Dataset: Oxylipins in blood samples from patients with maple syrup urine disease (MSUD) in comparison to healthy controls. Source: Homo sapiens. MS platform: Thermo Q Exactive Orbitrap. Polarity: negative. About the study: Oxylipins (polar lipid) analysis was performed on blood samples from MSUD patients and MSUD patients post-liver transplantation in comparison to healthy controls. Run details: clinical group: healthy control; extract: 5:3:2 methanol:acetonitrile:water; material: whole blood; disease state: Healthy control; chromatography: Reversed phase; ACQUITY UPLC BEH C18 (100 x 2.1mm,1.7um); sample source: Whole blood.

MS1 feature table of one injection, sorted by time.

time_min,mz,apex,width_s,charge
0.75,319.044,1.1e5,5,-
0.75,172.027,1.1e5,3,-
0.76,152.885,4.7e5,4,-
0.76,120.895,4.0e5,4,-
0.76,613.141,3.7e5,5,-
0.76,211.001,1.5e5,5,-
0.76,216.928,1.4e5,6,-
0.76,271.034,1.4e5,4,-
0.76,164.835,1.4e5,2,-
0.76,681.068,1.3e5,4,-
0.76,182.856,1.3e5,4,-
0.76,166.883,1.2e5,2,-
0.76,406.996,9.6e4,4,-
0.76,146.866,6.6e5,5,-
0.76,162.838,4.1e5,4,-
0.76,649.101,3.5e5,4,-
0.76,229.012,3.4e5,6,-
0.76,105.018,3.2e5,8,-
0.76,145.037,2.7e5,4,-
0.76,272.089,2.5e5,5,-
0.76,454.054,2.1e5,4,-
0.76,363.080,1.9e5,4,-
0.76,245.043,1.6e5,5,-
0.76,246.832,1.4e5,5,-
0.76,170.892,1.4e5,5,-
0.76,416.098,1.3e5,4,-
0.76,112.014,1.2e5,6,-
0.76,187.046,1.1e5,3,-
0.76,129.892,9.2e4,3,-
0.77,196.054,7.7e5,10,-
0.77,144.868,7.1e5,5,-
0.77,132.945,6.8e5,5,-
0.77,275.018,4.4e5,5,-
0.77,354.001,3.8e5,6,-
0.77,163.027,3.7e5,4,-
0.77,305.069,3.6e5,4,-
0.77,207.014,3.2e5,5,-
0.77,216.070,3.1e5,7,-
0.77,153.867,2.9e5,4,-
0.77,134.942,2.4e5,5,-
0.77,385.957,2.3e5,6,-
0.77,193.815,1.9e5,5,-
0.77,114.055,1.9e5,6,-
0.77,236.077,1.9e5,5,-
0.77,174.040,1.9e5,6,-
0.77,161.011,1.8e5,2,-
0.77,241.011,1.7e5,5,-
0.77,123.042,1.6e5,5,-
0.77,114.933,1.5e5,6,-
0.77,123.055,1.4e5,5,-
0.77,165.024,1.4e5,3,-
0.77,203.059,1.3e5,3,-
0.77,384.959,1.2e5,5,-
0.77,418.930,1.2e5,4,-
0.77,324.890,1.1e5,6,-
0.77,143.081,1.1e5,4,-
0.77,193.034,9.9e4,2,-
0.77,160.892,9.3e4,5,-
0.77,338.067,6.3e5,5,-
0.77,354.061,4.9e5,6,-
0.77,152.011,2.4e5,5,-
0.77,459.112,2.4e5,4,-
0.77,121.039,2.3e5,4,-
0.77,107.024,1.9e5,5,-
0.77,155.864,1.8e5,4,-
0.77,175.027,1.5e5,4,-
0.77,139.050,1.5e5,4,-
0.77,166.061,1.4e5,4,-
0.77,110.035,1.2e5,5,-
0.77,315.070,1.0e5,4,-
0.78,346.056,5.8e5,5,-
0.78,445.018,3.8e5,3,-
0.78,117.927,3.4e5,6,-
0.78,111.019,2.3e5,8,-
0.78,232.902,1.9e5,5,-
0.78,326.065,1.8e5,5,-
0.78,422.970,1.6e5,3,-
0.78,162.841,1.5e5,4,-
0.78,442.017,1.3e5,6,-
0.78,112.039,1.3e5,5,-
0.78,108.019,1.3e5,5,-
0.78,118.040,1.2e5,4,-
0.78,112.050,1.2e5,4,-
0.78,515.068,1.1e5,2,-
0.78,711.997,1.0e5,3,-
0.78,288.084,1.0e5,3,-
0.78,497.045,9.6e4,5,-
0.78,261.073,6.5e5,5,-
0.78,389.061,6.3e5,4,-
0.78,565.048,5.8e5,5,1
0.78,411.043,5.3e5,5,-
0.78,417.928,4.9e5,8,-
0.78,401.954,4.7e5,8,-
0.78,427.015,4.4e5,4,-
0.78,621.130,4.4e5,4,-
0.78,367.010,4.3e5,7,-
0.78,639.131,4.3e5,4,1
0.78,376.945,4.1e5,5,-
0.78,449.000,3.7e5,4,-
0.78,368.009,3.6e5,7,-
0.78,360.971,3.3e5,5,-
0.78,479.929,3.2e5,3,-
0.78,606.075,3.2e5,5,-
0.78,464.973,3.2e5,4,-
0.78,674.041,3.1e5,4,-
0.78,313.053,3.1e5,5,-
0.78,605.157,2.9e5,4,-
0.78,594.999,2.8e5,4,-
0.78,643.113,2.7e5,5,-
0.78,453.905,2.6e5,5,-
0.78,300.049,2.6e5,5,-
0.78,677.087,2.5e5,3,-
0.78,318.512,2.5e5,5,-
0.78,203.103,2.5e5,7,-
0.78,419.925,2.5e5,5,-
0.78,308.978,2.5e5,6,-
0.78,261.028,2.3e5,5,-
0.78,659.088,2.3e5,3,-
0.78,437.930,2.2e5,4,-
0.78,455.902,2.2e5,4,-
0.78,400.886,2.2e5,4,-
0.78,376.841,2.1e5,6,-
0.78,159.113,2.1e5,6,-
0.78,658.068,2.1e5,5,-
0.78,148.863,2.1e5,4,-
0.78,360.867,1.9e5,6,-
0.78,187.072,1.9e5,5,-
0.78,482.973,1.8e5,4,-
0.78,583.174,1.7e5,3,-
0.78,136.963,1.7e5,6,-
0.78,264.041,1.7e5,6,-
0.78,380.016,1.6e5,4,-
0.78,692.042,1.6e5,4,-
0.78,256.015,1.6e5,6,-
0.78,175.071,1.6e5,6,-
0.78,157.061,1.5e5,4,-
0.78,369.983,1.5e5,3,-
0.78,491.860,1.5e5,5,-
0.78,304.079,1.4e5,5,-
0.78,384.911,1.4e5,4,-
0.78,661.115,1.3e5,3,-
0.78,422.868,1.3e5,3,-
0.78,154.918,1.3e5,6,-
0.78,171.076,1.3e5,5,-
0.78,350.997,1.3e5,5,-
0.78,160.024,1.3e5,4,-
0.78,307.079,1.2e5,5,-
0.78,477.076,1.2e5,3,-
0.78,206.869,1.1e5,3,-
0.78,604.070,1.1e5,5,-
0.78,381.969,1.1e5,2,-
0.78,588.075,1.0e5,4,-
0.78,362.864,1.0e5,5,-
0.78,729.999,9.9e4,3,-
0.78,429.012,9.6e4,4,-
0.78,154.008,9.6e4,3,-
0.79,266.956,7.4e5,5,-
0.79,300.005,6.3e5,5,-
0.79,201.801,4.9e5,5,-
0.79,315.042,4.1e5,5,-
0.79,329.031,3.0e5,6,-
0.79,636.086,3.0e5,4,-
0.79,461.082,2.4e5,4,-
0.79,194.946,2.0e5,5,-
0.79,402.994,1.7e5,4,-
0.79,390.953,1.6e5,4,-
0.79,463.955,1.5e5,5,-
0.79,616.981,1.4e5,3,-
0.79,433.025,1.4e5,5,-
0.79,742.068,1.4e5,6,-
0.79,148.963,1.4e5,5,-
0.79,411.031,1.4e5,5,-
0.79,157.097,1.3e5,6,-
0.79,351.010,1.3e5,3,-
0.79,164.839,1.3e5,4,-
0.79,140.045,1.1e5,4,-
0.79,466.999,1.1e5,5,-
0.79,632.955,1.1e5,4,-
0.79,122.984,9.6e4,3,-
0.79,227.984,9.3e4,5,-
0.80,379.972,2.7e5,5,-
0.80,389.051,6.5e5,4,1
0.80,176.935,4.4e5,5,-
0.80,246.941,2.9e5,6,-
0.80,579.026,2.3e5,5,-
0.80,158.924,2.0e5,6,-
0.80,506.992,1.9e5,6,1
0.80,427.006,1.1e5,3,-
0.80,159.893,1.0e5,3,-
0.80,391.008,9.1e4,2,-
0.81,557.042,2.0e5,4,-
0.81,647.910,1.4e5,3,-
0.81,362.929,9.3e4,2,-
0.82,609.955,2.2e5,4,-
0.86,100.998,6.0e5,3,-
0.87,120.019,2.2e5,8,-
0.87,476.135,8.3e5,2,-
0.87,293.115,7.9e5,2,-
0.87,218.103,7.8e5,2,-
0.87,423.153,7.6e5,2,-
0.87,165.041,7.5e5,2,-
0.87,147.065,7.2e5,1,-
0.87,448.140,6.9e5,2,-
0.87,135.030,6.6e5,1,-
0.87,356.112,6.0e5,2,-
0.87,478.151,5.8e5,2,-
0.87,362.103,5.8e5,2,-
0.87,332.093,5.7e5,2,-
0.87,212.056,5.4e5,2,-
0.87,187.108,5.1e5,2,-
0.87,231.135,5.0e5,2,-
0.87,214.072,4.8e5,1,-
0.87,338.067,4.7e5,17,-
0.87,279.039,4.6e5,2,-
0.87,160.061,4.5e5,2,-
0.87,272.089,4.4e5,2,-
0.87,358.128,3.9e5,2,-
0.87,380.113,3.9e5,2,-
0.87,161.045,3.7e5,3,-
0.87,196.061,3.7e5,1,-
0.87,413.241,3.5e5,1,-
0.87,298.070,3.5e5,2,-
0.87,235.072,3.4e5,2,-
0.87,251.104,3.4e5,2,-
0.87,133.049,3.4e5,1,-
0.87,365.136,3.4e5,2,-
0.87,244.130,3.2e5,2,-
0.87,312.086,3.1e5,2,-
0.87,302.136,3.0e5,2,-
0.87,396.143,2.9e5,2,-
0.87,478.186,2.8e5,2,-
0.87,434.124,2.8e5,2,-
0.87,151.025,2.7e5,1,-
0.87,440.133,2.6e5,2,-
0.87,197.068,2.5e5,2,-
0.87,755.784,2.5e5,2,-
0.87,473.135,2.5e5,2,-
0.87,174.040,2.5e5,2,-
0.87,144.029,2.3e5,2,-
0.87,304.061,2.3e5,1,-
0.87,200.056,2.3e5,1,-
0.87,289.068,2.3e5,2,-
0.87,229.072,2.1e5,1,-
0.87,188.056,2.1e5,1,-
0.87,205.035,2.0e5,1,-
0.87,328.080,2.0e5,1,-
0.87,490.151,1.9e5,5,-
0.87,221.093,1.9e5,1,-
0.87,534.177,1.9e5,2,-
0.87,436.139,1.9e5,2,-
0.87,170.045,1.9e5,2,-
0.87,217.072,1.7e5,8,-
0.87,157.076,1.6e5,1,-
0.88,384.107,7.6e5,2,-
0.88,125.023,7.2e5,2,-
0.88,476.171,6.9e5,3,-
0.88,186.045,6.8e5,2,-
0.88,147.044,6.7e5,2,-
0.88,129.018,6.5e5,2,-
0.88,649.101,6.3e5,3,1
0.88,492.166,6.0e5,2,-
0.88,450.156,5.9e5,2,-
0.88,474.155,5.9e5,2,-
0.88,217.012,5.7e5,2,-
0.88,633.128,5.6e5,3,1
0.88,184.061,5.4e5,2,-
0.88,187.061,5.4e5,4,-
0.88,227.103,5.1e5,3,-
0.88,506.182,5.0e5,2,-
0.88,145.013,5.0e5,2,-
0.88,446.161,5.0e5,4,-
0.88,229.058,5.0e5,2,-
0.88,434.161,4.9e5,2,-
0.88,243.044,4.7e5,2,-
0.88,217.119,4.7e5,2,-
0.88,169.061,4.6e5,3,-
0.88,316.151,4.5e5,2,-
0.88,111.007,4.4e5,2,-
0.88,432.145,4.4e5,2,-
0.88,153.066,4.0e5,60,-
0.88,185.056,4.0e5,2,-
0.88,488.171,3.9e5,2,-
0.88,150.055,3.8e5,2,-
0.88,243.064,3.7e5,2,-
0.88,273.073,3.6e5,9,-
0.88,124.039,3.5e5,58,-
0.88,247.093,3.5e5,6,-
0.88,198.040,3.4e5,2,-
0.88,168.066,3.4e5,2,-
0.88,279.099,3.4e5,2,-
0.88,269.088,3.4e5,3,-
0.88,376.119,3.4e5,2,-
0.88,173.045,3.3e5,2,-
0.88,239.059,3.3e5,2,-
0.88,305.070,3.3e5,2,-
0.88,485.135,3.2e5,2,-
0.88,142.050,3.2e5,3,-
0.88,518.182,3.2e5,2,-
0.88,227.140,3.1e5,2,-
0.88,370.127,3.1e5,2,-
0.88,160.043,3.1e5,2,-
0.88,240.051,3.0e5,2,-
0.88,148.043,3.0e5,2,-
0.88,173.008,2.9e5,3,-
0.88,464.171,2.9e5,2,-
0.88,231.044,2.9e5,2,-
0.88,101.023,2.9e5,2,-
0.88,514.713,2.8e5,2,-
0.88,307.035,2.8e5,2,-
0.88,652.194,2.8e5,1,-
0.88,201.124,2.7e5,1,-
0.88,277.015,2.6e5,2,-
0.88,548.192,2.6e5,2,-
0.88,412.138,2.6e5,2,-
0.88,199.072,2.5e5,2,-
0.88,448.176,2.5e5,2,-
0.88,110.023,2.5e5,7,-
0.88,269.115,2.4e5,2,-
0.88,305.045,2.4e5,2,-
0.88,122.060,2.4e5,2,-
0.88,270.121,2.4e5,2,-
0.88,144.065,2.3e5,5,-
0.88,289.050,2.3e5,1,-
0.88,304.079,2.3e5,2,-
0.88,217.083,2.2e5,2,-
0.88,231.087,2.2e5,5,-
0.88,116.034,2.2e5,2,-
0.88,378.134,2.1e5,1,-
0.88,315.097,2.1e5,2,-
0.88,532.197,2.0e5,2,-
0.88,529.125,2.0e5,2,-
0.88,116.049,2.0e5,2,-
0.88,709.120,1.9e5,2,-
0.88,172.062,1.9e5,9,-
0.88,261.056,1.8e5,1,-
0.88,213.088,1.8e5,6,-
0.88,578.203,1.8e5,2,-
0.88,464.135,1.8e5,1,-
0.88,256.015,1.8e5,8,-
0.88,522.176,1.8e5,1,-
0.88,242.066,1.7e5,2,-
0.88,231.098,1.7e5,2,-
0.88,261.098,1.7e5,5,-
0.88,293.055,1.7e5,1,-
0.88,222.991,1.7e5,1,-
0.88,331.070,1.6e5,1,-
0.88,185.993,1.5e5,1,-
0.88,198.078,1.5e5,7,-
0.88,562.208,1.5e5,2,-
0.88,326.101,1.4e5,1,-
0.88,174.077,1.4e5,61,-
0.88,253.999,1.3e5,1,-
0.88,458.161,1.3e5,2,-
0.88,142.061,1.3e5,4,-
0.89,217.029,6.9e5,4,-
0.89,135.028,4.6e5,12,-
0.89,177.022,4.4e5,2,-
0.89,208.983,2.6e5,4,-
0.89,263.009,2.5e5,3,-
0.89,276.085,2.2e5,2,-
0.89,183.015,2.1e5,6,-
0.89,177.039,1.9e5,5,-
0.89,502.150,1.7e5,1,-
0.89,207.014,1.6e5,9,-
0.89,143.034,1.6e5,5,-
0.89,222.030,1.6e5,2,-
0.89,689.996,1.5e5,3,-
0.89,229.012,1.5e5,10,-
0.89,226.976,1.2e5,4,-
0.89,124.006,8.1e5,7,-
0.89,259.023,5.8e5,7,-
0.89,300.005,5.5e5,10,-
0.89,168.990,5.0e5,7,-
0.89,162.956,4.0e5,3,-
0.89,556.245,2.7e5,2,-
0.89,389.062,2.2e5,6,-
0.89,412.174,2.0e5,1,-
0.89,113.023,1.6e5,20,-
0.89,163.027,1.4e5,5,-
0.89,263.115,1.4e5,4,-
0.89,377.086,1.2e5,2,-
0.90,146.982,8.0e5,4,-
0.90,354.994,8.0e5,28,1
0.90,145.061,6.4e5,7,-
0.90,354.062,5.9e5,45,-
0.90,261.038,4.7e5,7,-
0.90,565.048,4.1e5,10,-
0.90,157.011,4.0e5,61,-
0.90,351.022,3.8e5,7,-
0.90,384.996,3.0e5,7,-
0.90,148.979,2.8e5,3,-
0.90,110.898,2.4e5,4,-
0.90,214.048,2.2e5,18,-
0.90,275.018,2.1e5,19,-
0.90,606.075,1.8e5,10,-
0.90,420.973,1.7e5,3,-
0.90,118.050,1.3e5,10,-
0.90,243.087,4.8e5,4,-
0.90,335.048,3.5e5,23,-
0.90,108.901,3.5e5,5,-
